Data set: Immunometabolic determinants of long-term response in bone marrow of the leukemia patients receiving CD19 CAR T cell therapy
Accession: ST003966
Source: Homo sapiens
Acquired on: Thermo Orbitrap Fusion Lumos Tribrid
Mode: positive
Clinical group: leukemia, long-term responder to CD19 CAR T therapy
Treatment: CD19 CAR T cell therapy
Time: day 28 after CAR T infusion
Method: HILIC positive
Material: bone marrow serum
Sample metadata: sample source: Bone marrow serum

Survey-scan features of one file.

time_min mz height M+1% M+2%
1.16 281.1958 1.1e6 - -
1.16 745.5927 3.5e5 - -
1.16 746.6039 3.5e5 - -
1.16 87.1775 3.2e5 - -
1.16 87.4000 2.9e5 - -
1.16 768.5535 2.8e5 - -
1.16 770.5666 2.7e5 - -
1.16 84.5097 2.3e5 - -
1.17 744.5534 8.9e5 36 -
1.17 84.2869 8.1e5 - -
1.17 223.1542 4.6e5 - -
1.17 755.5407 3.7e5 - -
1.17 84.3984 3.7e5 - -
1.17 735.5706 3.2e5 - -
1.18 74.0964 1.6e6 - -
1.18 267.1803 1.2e6 - -
1.18 706.5377 6.1e5 51 -
1.18 344.2281 3.0e5 - -
1.18 237.1693 2.4e5 - -
1.18 133.0860 2.0e5 - -
1.19 372.2591 8.3e5 - -
1.19 416.2856 6.9e5 - -
1.19 274.2740 5.6e5 - -
1.19 572.3699 4.9e5 - -
1.19 506.3595 3.9e5 - -
1.19 219.1746 2.8e5 - -
1.19 158.1174 2.7e5 - -
1.20 137.0709 1.4e6 - -
1.20 689.5591 8.1e5 - -
1.20 305.1608 4.2e5 - -
1.20 504.3378 2.6e5 - -
1.21 568.3395 1.9e6 28 -
1.21 510.3555 1.7e6 40 -
1.21 570.3552 1.4e6 26 -
1.21 328.2330 1.1e6 - -
1.21 398.3267 1.0e6 - -
1.21 673.5279 9.9e5 - -
1.21 548.3701 8.1e5 35 -
1.21 311.2066 7.8e5 - -
1.21 518.3231 7.7e5 - -
1.21 550.3865 6.8e5 - -
1.21 156.1131 6.4e5 - -
1.21 80.1309 6.3e5 - -
1.21 508.3757 6.2e5 - -
1.21 542.3230 5.8e5 - -
1.21 155.1179 5.2e5 - -
1.21 370.2948 4.8e5 - -
1.21 124.9998 4.5e5 - -
1.21 647.5120 4.3e5 - -
1.21 580.4161 3.9e5 - -
1.21 573.9099 3.8e5 - -
1.21 460.3116 3.5e5 - -
1.21 86.0600 3.3e5 - -
1.21 785.6516 3.2e5 - -
1.21 111.0916 3.0e5 - -
1.21 388.2545 2.7e5 - -
1.21 358.2432 2.6e5 - -
1.21 300.2900 1.9e5 - -
1.21 109.0761 1.8e5 - -
1.22 551.3936 4.7e5 - -
1.22 529.3818 4.0e5 66 -
1.22 471.3397 3.1e5 - -
1.23 97.0760 9.6e5 - -
1.23 507.3678 3.5e5 - -
1.23 256.8506 6.5e5 45 -
1.23 573.4082 6.0e5 - -
1.23 156.1383 4.4e5 - -
1.23 624.4424 2.8e5 - -
1.23 482.4050 1.8e5 - -
1.24 384.7722 8.4e5 56 -
1.24 558.4018 3.0e5 - -
1.24 97.0396 2.9e5 - -
1.24 697.4893 2.9e5 58 -
1.24 322.2952 2.8e5 - -
1.24 253.0230 2.3e5 - -
1.24 250.0255 2.3e5 - -
1.24 631.4514 2.1e5 - -
1.24 336.3108 2.0e5 - -
1.24 267.0837 1.9e5 - -
1.25 266.1386 1.6e6 17 -
1.25 377.1664 1.5e6 - -
1.25 238.1439 1.3e6 - -
1.25 114.0913 1.2e6 - -
1.25 285.0945 1.0e6 20 -
1.25 380.1678 5.8e5 - -
1.25 544.3875 4.2e5 69 -
1.25 595.4213 4.0e5 - -
1.25 493.3530 3.1e5 - -
1.25 664.4568 3.1e5 - -
1.25 415.2116 2.9e5 - -
1.25 196.1446 2.6e5 - -
1.25 403.1362 2.3e5 - -
1.25 276.1958 2.1e5 - -
1.25 300.1342 1.6e5 - -
1.26 288.2535 1.6e6 - -
1.26 352.3210 6.3e5 - -
1.26 138.0742 5.4e5 - -
1.26 502.3582 2.9e5 - -
1.26 362.1574 2.8e5 - -
1.26 338.3419 2.6e5 - -
1.26 354.3366 2.4e5 - -
1.26 506.2747 1.7e5 - -
1.26 191.1431 1.7e5 - -
1.27 294.1338 1.7e6 - -
1.27 199.1693 8.7e5 - -
1.27 181.1588 7.1e5 - -
1.27 400.2905 5.5e5 - -
1.27 203.0620 4.9e5 - -
1.27 668.4688 2.7e5 - -
1.27 301.0895 2.5e5 - -
1.27 566.4005 2.4e5 - -
1.27 464.3319 2.3e5 - -
1.27 198.1853 2.0e5 - -
1.27 169.1335 1.9e5 - -
1.27 130.0863 1.9e5 - -
1.27 383.2639 1.8e5 - -
1.27 272.1492 1.8e5 - -
1.28 315.1342 9.9e5 29 -
1.28 291.2532 4.9e5 - -
1.28 485.3571 3.9e5 - -
1.28 617.9365 2.6e5 - -
1.28 520.2538 1.9e5 - -
1.28 376.2596 1.8e5 - -
1.28 485.2576 1.7e5 - -
1.28 675.4758 1.6e5 - -
1.29 383.2041 6.1e5 - -
1.29 646.4552 3.8e5 62 -
1.29 264.1464 3.4e5 - -
1.29 239.1179 2.6e5 - -
1.29 270.2428 2.2e5 - -
1.29 363.1803 2.0e5 - -
1.29 539.0490 1.8e5 - -
1.30 178.2879 1.3e6 - -
1.30 271.1442 1.0e6 - -
1.30 241.0973 9.7e5 - -
1.30 255.1129 7.9e5 - -
1.30 225.1023 7.3e5 - -
1.30 301.1183 7.2e5 - -
1.30 253.0972 6.5e5 - -
1.30 400.2541 5.5e5 - -
1.30 248.1282 5.0e5 - -
1.30 325.2222 5.0e5 - -
1.30 361.2222 4.8e5 - -
1.30 350.1577 4.8e5 - -
1.30 222.1127 4.8e5 - -
1.30 211.1230 3.9e5 - -
1.30 352.3060 3.5e5 - -
1.30 87.0440 2.7e5 - -
1.30 537.8806 2.2e5 - -
1.30 153.0909 2.1e5 - -
1.30 546.3817 2.1e5 - -
1.30 128.0705 2.0e5 - -
1.30 116.1070 1.7e5 - -
1.30 171.1128 1.7e5 - -
1.31 342.2484 6.6e5 - -
1.31 444.3169 5.1e5 - -
1.31 395.2063 3.1e5 - -
1.31 308.2797 2.9e5 - -
1.31 594.5080 2.7e5 - -
1.31 191.0703 2.6e5 - -
1.31 690.4820 2.3e5 - -
1.31 155.0604 1.8e5 - -
1.32 130.0651 1.6e6 - -
1.32 313.2739 8.6e5 - -
1.32 460.2036 6.8e5 - -
1.32 592.4935 5.5e5 - -
1.32 171.1379 4.7e5 - -
1.32 153.1274 4.2e5 - -
1.32 111.0804 3.2e5 - -
1.32 197.1536 2.9e5 - -
1.33 558.4728 9.6e5 - -
1.33 191.9978 7.3e5 - -
1.33 253.1646 4.9e5 - -
1.33 193.9948 4.7e5 - -
1.33 427.1670 4.7e5 - -
1.33 619.4907 4.3e5 - -
1.33 193.1587 4.1e5 - -
1.33 421.3679 3.3e5 - -
1.33 295.1372 3.1e5 - -
1.33 156.0682 2.8e5 - -
1.33 211.1693 2.6e5 - -
1.33 104.9923 2.5e5 - -
1.33 459.3836 2.3e5 - -
1.34 547.4357 6.4e5 - -
1.34 179.1431 6.0e5 - -
1.34 107.0855 5.0e5 - -
1.34 121.1012 4.5e5 - -
1.34 378.1699 4.4e5 - -
1.34 147.0804 4.2e5 - -
1.34 151.1118 4.2e5 - -
1.34 417.3367 3.7e5 - -
1.34 536.4306 3.4e5 - -
1.34 313.2373 3.1e5 - -
1.34 515.3669 3.0e5 - -
1.34 510.4156 2.9e5 - -
1.34 155.1066 2.4e5 - -
1.34 83.0855 2.3e5 - -
1.34 538.4458 2.2e5 - -
1.35 597.5082 1.7e6 35 -
1.35 415.3573 1.7e6 28 -
1.35 449.3625 1.6e6 32 -
1.35 295.2270 1.5e6 20 -
1.35 403.3571 1.4e6 31 -
1.35 561.4870 1.2e6 35 -
1.35 105.0698 1.1e6 - -
1.35 431.3521 9.0e5 36 -
1.35 119.0855 7.4e5 - -
1.35 573.4513 7.2e5 37 -
1.35 484.2539 6.6e5 - -
1.35 161.1325 6.6e5 - -
1.35 488.3430 6.3e5 - -
1.35 291.2322 6.2e5 - -
1.35 484.3996 6.1e5 - -
1.35 123.1168 6.0e5 - -
1.35 147.1168 6.0e5 - -
1.35 253.2164 5.9e5 - -
1.35 133.1012 5.8e5 - -
1.35 135.1168 5.7e5 - -
1.35 663.4535 5.5e5 - -
1.35 482.3844 5.2e5 - -
1.35 235.2059 5.2e5 - -
1.35 264.1761 5.1e5 - -
1.35 97.0648 4.8e5 - -
1.35 243.1831 4.8e5 - -
1.35 529.4254 4.8e5 - -
1.35 106.0651 4.5e5 - -
1.35 617.4750 4.5e5 - -
1.35 121.0648 4.5e5 - -
1.35 165.1274 4.1e5 - -
1.35 335.2792 4.0e5 - -
1.35 463.3784 4.0e5 - -
1.35 545.4190 3.9e5 - -
1.35 305.2478 3.9e5 - -
1.35 413.3419 3.9e5 - -
1.35 175.1481 3.7e5 - -
1.35 235.2422 3.7e5 - -
1.35 293.2479 3.6e5 - -
1.35 416.2645 3.6e5 - -
1.35 336.3261 3.4e5 - -
1.35 139.1117 3.3e5 - -
1.35 433.3314 3.3e5 - -
1.35 167.1067 3.2e5 - -
1.35 502.3971 3.2e5 - -
1.35 79.0416 3.2e5 - -
1.35 137.1325 2.9e5 - -
1.35 131.0855 2.5e5 - -
1.35 555.4418 2.3e5 - -
1.35 332.1493 2.3e5 - -
1.35 712.4939 2.2e5 - -
1.35 368.3161 2.1e5 - -
1.35 590.4781 1.9e5 - -
1.36 207.1744 1.8e6 16 -
1.36 225.1851 1.6e6 - -
1.36 447.3470 1.5e6 27 -
1.36 109.1011 1.3e6 - -
1.36 81.0698 1.1e6 - -
1.36 491.3728 1.1e6 - -
1.36 315.2531 1.0e6 - -
1.36 557.4567 9.7e5 - -
1.36 493.3886 9.4e5 - -
1.36 610.5041 9.2e5 36 -
1.36 197.1900 8.5e5 - -
1.36 261.2214 8.3e5 - -
1.36 475.3781 7.8e5 - -
1.36 419.3521 7.2e5 - -
1.36 189.1638 7.0e5 - -
1.36 439.3418 6.7e5 - -
1.36 209.1536 6.5e5 - -
1.36 451.3782 6.1e5 - -
1.36 477.3935 6.0e5 - -
1.36 401.3420 5.9e5 - -
1.36 261.2063 5.7e5 - -
1.36 429.3364 5.2e5 - -
1.36 377.3414 4.8e5 - -
1.36 563.4286 4.6e5 - -
1.36 515.3721 4.5e5 - -
1.36 441.3575 4.5e5 - -
1.36 586.5043 4.0e5 - -
1.36 531.4408 3.8e5 - -
1.36 403.3209 3.8e5 - -
1.36 93.0699 3.5e5 - -
1.36 137.0961 3.4e5 - -
1.36 173.1325 3.3e5 - -
1.36 533.4563 3.3e5 - -
1.36 149.1325 3.1e5 - -
1.36 453.3574 3.1e5 - -
1.36 125.0961 3.0e5 - -
1.36 608.4888 2.8e5 - -
1.36 287.1100 2.5e5 - -
1.36 259.2058 2.3e5 - -
1.36 84.0807 2.3e5 - -
1.36 461.2071 2.2e5 - -
1.36 97.1011 2.1e5 - -
1.36 167.1430 1.9e5 - -
1.36 381.1712 1.9e5 - -
1.37 223.1694 1.6e6 - -
1.37 593.4774 1.4e6 46 -
1.37 517.3886 1.2e6 39 -
1.37 421.3315 9.8e5 24 -
1.37 178.2907 8.0e5 - -
1.37 567.4619 7.5e5 - -
1.37 80.0494 7.4e5 - -
1.37 591.4615 7.1e5 33 -
1.37 551.4665 6.4e5 - -
1.37 455.3731 5.5e5 - -
1.37 473.3626 5.2e5 - -
1.37 419.3159 5.1e5 - -
1.37 431.3162 4.9e5 - -
1.37 163.1481 4.6e5 - -
1.37 559.3929 4.4e5 - -
1.37 483.3852 4.1e5 - -
1.37 437.3260 4.0e5 - -
1.37 569.4768 3.7e5 - -
1.37 508.3994 3.0e5 - -
1.37 109.0648 3.0e5 - -
1.37 457.3683 2.8e5 - -
1.37 239.1642 2.7e5 - -
1.37 242.2116 2.6e5 - -
1.37 589.4458 2.6e5 - -
1.37 234.1492 2.5e5 - -
1.37 419.3885 2.4e5 - -
1.37 394.3528 2.3e5 - -
1.38 463.3419 1.3e6 29 -
1.38 386.2748 9.8e5 - -
1.38 284.2068 4.3e5 - -
1.38 584.4888 3.6e5 - -
1.38 565.4461 3.3e5 - -
1.38 335.2948 2.9e5 - -
1.38 375.3260 2.5e5 - -
1.38 363.1801 1.7e5 - -
1.39 149.0961 1.8e6 - -
1.39 266.1656 1.1e6 - -
1.39 267.1802 8.7e5 - -
1.39 495.4044 8.1e5 - -
1.39 479.3368 6.8e5 - -
1.39 445.3313 6.7e5 - -
1.39 483.3675 6.0e5 - -
1.39 112.0756 5.9e5 - -
1.39 356.1680 5.1e5 - -
1.39 499.3786 5.0e5 - -
1.39 509.3827 4.9e5 - -
1.39 391.2842 4.1e5 - -
1.39 311.1856 3.6e5 - -
1.39 247.0885 3.6e5 - -
1.39 195.1380 3.2e5 - -
1.39 526.4106 2.8e5 - -
1.39 92.0369 2.6e5 - -
1.39 449.3260 2.3e5 - -
1.40 379.2842 1.8e6 24 -
1.40 537.4147 1.1e6 36 -
1.40 501.3940 1.1e6 - -
1.40 445.1776 9.1e5 45 -
1.40 549.4512 8.7e5 41 -
1.40 535.3987 8.1e5 - -
1.40 556.4568 7.7e5 - -
1.40 501.3507 5.5e5 - -
1.40 532.3692 5.4e5 - -
1.40 312.1149 5.1e5 - -
1.40 221.1537 4.9e5 - -
1.40 489.3571 4.7e5 - -
1.40 561.4130 4.5e5 - -
1.40 261.1600 4.1e5 - -
1.40 451.3419 3.9e5 - -
1.40 347.2945 3.5e5 - -
1.40 170.1176 3.3e5 - -
1.40 387.3259 3.3e5 - -
1.40 343.2633 3.2e5 - -
1.40 292.1182 3.1e5 - -
1.40 171.0553 3.0e5 - -
1.40 330.2640 2.9e5 - -
1.40 405.2997 2.4e5 - -
1.40 269.2111 2.4e5 - -
1.40 552.4257 2.2e5 - -
1.41 430.3009 1.8e6 - -
1.41 541.4453 9.9e5 28 -
1.41 505.4248 8.3e5 36 -
1.41 389.3415 7.3e5 38 -
1.41 472.3296 6.9e5 - -
1.41 405.3365 5.5e5 - -
1.41 166.0975 5.2e5 - -
1.41 249.1598 4.2e5 - -
1.41 205.1587 3.9e5 - -
1.41 461.3258 3.8e5 - -
1.41 361.2736 3.6e5 - -
1.41 554.4411 3.3e5 - -
1.41 533.3832 3.2e5 - -
1.41 393.3000 2.9e5 - -
1.41 423.3473 2.5e5 - -
1.41 229.1992 2.0e5 - -
1.41 354.3365 2.0e5 - -
1.41 506.2745 1.9e5 - -
1.41 310.2014 1.8e5 - -
1.42 114.0913 1.8e6 - -
1.42 523.4344 1.7e6 47 -
1.42 328.2332 1.5e6 - -
1.42 219.0765 1.3e6 - -
1.42 474.3271 1.1e6 - -
1.42 311.2064 8.4e5 - -
1.42 280.1366 6.7e5 - -
1.42 328.1098 4.7e5 - -
